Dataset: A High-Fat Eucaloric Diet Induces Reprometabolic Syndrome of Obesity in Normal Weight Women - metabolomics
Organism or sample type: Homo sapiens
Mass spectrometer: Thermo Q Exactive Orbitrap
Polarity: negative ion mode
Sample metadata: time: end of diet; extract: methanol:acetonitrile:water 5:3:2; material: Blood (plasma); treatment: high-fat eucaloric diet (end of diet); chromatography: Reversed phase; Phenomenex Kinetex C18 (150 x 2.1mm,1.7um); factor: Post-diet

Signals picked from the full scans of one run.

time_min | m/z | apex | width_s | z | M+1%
0.99 | 94.979 | 2.6e6 | 1 | - | -
1.01 | 94.979 | 2.9e6 | 1 | - | -
1.02 | 116.927 | 4.4e6 | 29 | - | -
1.10 | 94.979 | 3.8e6 | 6 | - | -
1.10 | 83.024 | 2.5e6 | 14 | - | -
1.10 | 103.014 | 7.4e5 | 10 | - | -
1.10 | 109.039 | 4.9e5 | 12 | - | -
1.19 | 164.071 | 1.1e6 | 13 | - | -
1.22 | 94.979 | 3.4e6 | 2 | - | -
1.26 | 116.927 | 5.0e6 | 13 | - | -
1.26 | 94.979 | 3.9e6 | 11 | - | -
1.26 | 117.927 | 5.6e5 | 48 | - | -
1.31 | 172.957 | 2.0e6 | 24 | - | -
1.39 | 83.024 | 2.4e6 | 12 | - | -
1.39 | 140.985 | 8.7e5 | 26 | - | -
1.39 | 134.972 | 7.2e5 | 3 | - | -
1.39 | 113.034 | 4.9e5 | 41 | 1 | 5
1.39 | 85.003 | 4.1e5 | 40 | - | -
1.41 | 112.984 | 2.7e6 | 2 | - | -
1.41 | 84.989 | 5.8e5 | 3 | - | -
1.41 | 162.967 | 1.0e6 | 5 | 1 | 1
1.42 | 94.979 | 2.8e6 | 2 | - | -
1.43 | 218.950 | 6.9e5 | 4 | 1 | 3
1.44 | 94.979 | 7.6e5 | 3 | - | -
1.44 | 152.977 | 5.4e5 | 5 | 1 | 3
1.44 | 288.953 | 4.9e5 | 3 | 1 | 5
1.44 | 286.938 | 4.8e5 | 3 | 1 | 6
1.44 | 354.925 | 4.3e5 | 3 | 1 | 5
1.45 | 112.984 | 7.2e6 | 2 | - | -
1.46 | 316.948 | 5.3e5 | 5 | 1 | 6
1.48 | 248.961 | 9.4e5 | 6 | - | -
1.49 | 127.000 | 1.3e7 | 3 | - | -
1.49 | 180.972 | 7.5e5 | 6 | - | -
1.49 | 330.964 | 7.4e5 | 9 | 1 | 7
1.50 | 262.976 | 1.4e6 | 13 | 1 | 6
1.51 | 412.967 | 4.6e5 | 9 | - | -
1.54 | 127.000 | 1.8e7 | 3 | - | -
1.54 | 344.980 | 1.4e6 | 10 | 1 | 8
1.54 | 426.983 | 8.4e5 | 9 | 1 | 11
1.54 | 523.001 | 8.2e5 | 6 | - | -
1.54 | 605.005 | 4.9e5 | 5 | 1 | 15
1.55 | 455.014 | 1.3e6 | 6 | - | -
1.55 | 508.986 | 6.1e5 | 7 | - | -
1.57 | 469.030 | 7.0e5 | 6 | - | -
1.57 | 537.017 | 6.9e5 | 6 | - | -
1.57 | 141.016 | 3.5e7 | 9 | 1 | 4
1.57 | 127.000 | 2.2e7 | 2 | 1 | 3
1.57 | 112.984 | 7.5e6 | 2 | - | -
1.57 | 291.008 | 3.9e6 | 8 | 1 | 8
1.57 | 223.020 | 3.5e6 | 7 | 1 | 7
1.57 | 305.023 | 3.2e6 | 7 | 1 | 10
1.57 | 209.004 | 2.9e6 | 9 | 1 | 5
1.57 | 276.992 | 2.8e6 | 10 | 1 | 7
1.57 | 373.011 | 2.6e6 | 7 | 1 | 11
1.57 | 358.995 | 2.2e6 | 9 | - | -
1.57 | 83.024 | 2.1e6 | 8 | - | -
1.57 | 387.027 | 1.6e6 | 6 | 1 | 11
1.57 | 194.988 | 1.4e6 | 13 | - | -
1.57 | 440.998 | 1.3e6 | 7 | 1 | 11
1.57 | 99.005 | 6.9e5 | 12 | - | -
1.57 | 181.009 | 4.6e5 | 11 | - | -
1.61 | 470.988 | 4.5e5 | 6 | - | -
1.61 | 403.000 | 4.2e5 | 6 | - | -
1.61 | 538.975 | 4.1e5 | 6 | 1 | 13
1.63 | 127.000 | 1.8e7 | 3 | - | -
1.63 | 112.984 | 8.2e6 | 3 | - | -
1.63 | 388.985 | 6.8e5 | 6 | 1 | 11
1.63 | 320.997 | 6.1e5 | 5 | 1 | 10
1.63 | 456.972 | 4.8e5 | 6 | 1 | 12
1.63 | 306.982 | 8.2e5 | 6 | 1 | 8
1.63 | 374.969 | 7.2e5 | 6 | 1 | 8
1.63 | 292.966 | 6.6e5 | 4 | 1 | 8
1.63 | 360.954 | 4.7e5 | 4 | 1 | 7
1.66 | 112.984 | 9.9e6 | 3 | 1 | 2
1.66 | 156.990 | 2.2e6 | 5 | 1 | 4
1.66 | 278.950 | 5.7e5 | 3 | - | -
1.66 | 264.935 | 5.3e5 | 3 | - | -
1.66 | 142.974 | 2.0e6 | 4 | 1 | 3
1.68 | 128.958 | 2.9e6 | 3 | 1 | 2
1.68 | 83.024 | 2.1e6 | 2 | - | -
1.68 | 94.979 | 8.4e5 | 2 | - | -
1.71 | 239.092 | 3.0e6 | 2 | 1 | 12
1.71 | 94.979 | 1.7e6 | 2 | - | -
1.72 | 259.010 | 7.2e5 | 1 | - | -
1.73 | 188.071 | 8.6e5 | 2 | - | -
1.74 | 83.024 | 3.9e6 | 3 | - | -
1.74 | 199.007 | 1.6e6 | 1 | - | -
1.74 | 224.062 | 6.4e5 | 2 | - | -
1.74 | 115.050 | 5.0e5 | 47 | 1 | 4
1.75 | 103.014 | 9.3e5 | 19 | - | -
1.75 | 221.082 | 7.2e5 | 2 | - | -
1.75 | 157.086 | 7.1e5 | 2 | - | -
1.75 | 68.013 | 7.0e5 | 12 | 1 | 4
1.75 | 113.034 | 4.8e5 | 19 | - | -
1.75 | 203.082 | 7.4e6 | 2 | 1 | 12
1.75 | 83.024 | 4.0e6 | 3 | - | -
1.75 | 173.118 | 6.1e5 | 1 | - | -
1.75 | 271.070 | 5.7e5 | 2 | 1 | 14
1.75 | 311.666 | 4.7e5 | 2 | 2 | 35
1.76 | 155.001 | 1.2e6 | 28 | - | -
